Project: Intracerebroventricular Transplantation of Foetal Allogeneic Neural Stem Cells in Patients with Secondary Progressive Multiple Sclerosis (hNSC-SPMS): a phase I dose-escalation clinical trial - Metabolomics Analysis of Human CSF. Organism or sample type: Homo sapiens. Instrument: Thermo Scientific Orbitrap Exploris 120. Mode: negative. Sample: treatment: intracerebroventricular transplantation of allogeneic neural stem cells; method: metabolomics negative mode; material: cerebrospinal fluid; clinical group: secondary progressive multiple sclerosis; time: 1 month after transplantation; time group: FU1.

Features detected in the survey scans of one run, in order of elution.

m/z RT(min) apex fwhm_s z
670.1208 3.20 6.5e4 1 -
241.0722 3.21 8.3e4 2 -
160.9115 3.21 8.3e4 11 -
631.0784 3.21 9.4e5 2 1
655.1229 3.21 5.8e5 2 1
641.1070 3.21 1.7e5 2 1
805.1042 3.21 1.4e5 4 1
365.2185 3.22 6.3e5 10 1
305.1974 3.22 5.3e5 6 -
534.4094 3.22 5.2e5 6 -
341.1740 3.22 5.0e5 9 -
857.0931 3.22 4.7e5 2 1
519.3907 3.22 3.4e5 11 1
658.1390 3.22 3.3e5 3 1
351.2028 3.22 2.3e5 5 -
473.3850 3.22 2.0e5 5 -
392.3094 3.22 1.5e5 11 -
871.1438 3.22 1.5e5 2 1
449.2946 3.22 1.3e5 5 1
535.4024 3.22 9.0e4 4 -
593.3731 3.22 1.9e5 5 -
822.1170 3.22 1.3e5 2 -
854.5914 3.22 7.7e4 11 -
392.3172 3.22 7.5e4 4 -
611.3837 3.23 7.7e4 5 -
688.1127 3.23 7.4e4 1 -
617.4819 3.23 6.6e4 2 -
136.8917 3.23 1.1e6 3 -
685.1155 3.23 3.5e5 2 1
132.9002 3.23 1.7e5 3 -
425.1854 3.23 1.6e5 5 -
180.0336 3.23 1.5e5 6 -
467.2866 3.23 1.4e5 4 -
365.1641 3.23 1.3e5 4 -
137.8919 3.23 1.1e5 3 -
135.8948 3.23 3.5e5 3 -
613.5415 3.23 2.1e5 2 1
677.5493 3.23 1.5e5 2 -
429.2132 3.23 1.2e5 3 -
569.3290 3.23 8.7e4 2 -
949.1412 3.23 7.0e4 3 -
587.3393 3.24 3.5e5 2 1
639.5570 3.24 1.5e5 2 1
125.8991 3.24 1.2e5 3 -
583.2563 3.24 1.2e6 2 1
377.0038 3.24 6.8e5 2 1
455.2318 3.24 1.9e5 1 -
669.9056 3.24 1.8e5 1 2
725.1256 3.24 1.3e5 2 -
750.5446 3.24 1.3e5 2 -
441.2630 3.24 1.1e5 4 -
660.1366 3.24 9.7e4 3 -
701.5941 3.24 9.2e4 9 -
421.1485 3.24 7.8e4 3 -
778.5755 3.24 7.6e4 2 -
653.4590 3.24 7.0e4 2 -
535.0983 3.24 6.6e4 3 -
729.0689 3.25 1.3e6 2 1
657.1384 3.25 6.4e5 3 -
400.3069 3.25 5.9e5 2 1
509.0645 3.25 4.4e5 2 1
539.0935 3.25 1.7e5 2 1
684.4225 3.25 1.0e5 1 -
594.3755 3.25 7.4e4 13 -
678.5523 3.25 7.2e4 2 -
789.0355 3.25 6.3e5 2 1
717.1051 3.25 4.2e5 2 1
567.0882 3.25 3.9e5 2 1
669.1204 3.25 3.5e5 2 1
731.1205 3.25 2.5e5 2 1
701.1644 3.25 1.3e5 2 -
304.9643 3.25 1.1e5 2 -
705.0974 3.25 9.2e4 2 -
603.0857 3.25 7.9e4 2 -
113.9889 3.25 7.3e4 2 -
727.0745 3.25 6.8e4 2 -
300.0260 3.26 8.5e4 1 -
599.0603 3.26 6.5e4 2 -
126.9050 3.26 6.5e5 19 -
101.0244 3.26 1.3e5 2 -
597.0812 3.26 9.4e4 1 -
160.9433 3.26 9.0e4 14 -
158.9118 3.26 7.5e4 14 -
376.2975 3.27 4.7e5 2 1
341.1740 3.27 3.0e5 3 -
392.3094 3.27 8.9e4 1 -
136.8631 3.27 1.9e5 1 -
343.1708 3.27 1.3e5 2 -
681.2211 3.27 1.0e5 1 -
126.9359 3.27 8.3e4 2 -
449.2943 3.27 8.2e4 2 -
857.0933 3.28 5.8e5 2 1
862.0879 3.28 1.3e5 1 -
821.1165 3.28 2.0e5 2 1
656.1417 3.28 1.5e5 1 -
93.0207 3.28 1.3e5 1 -
66.0098 3.28 7.7e4 2 -
74.9906 3.29 4.4e5 2 -
136.8631 3.29 2.9e5 4 -
201.9575 3.29 1.9e5 2 -
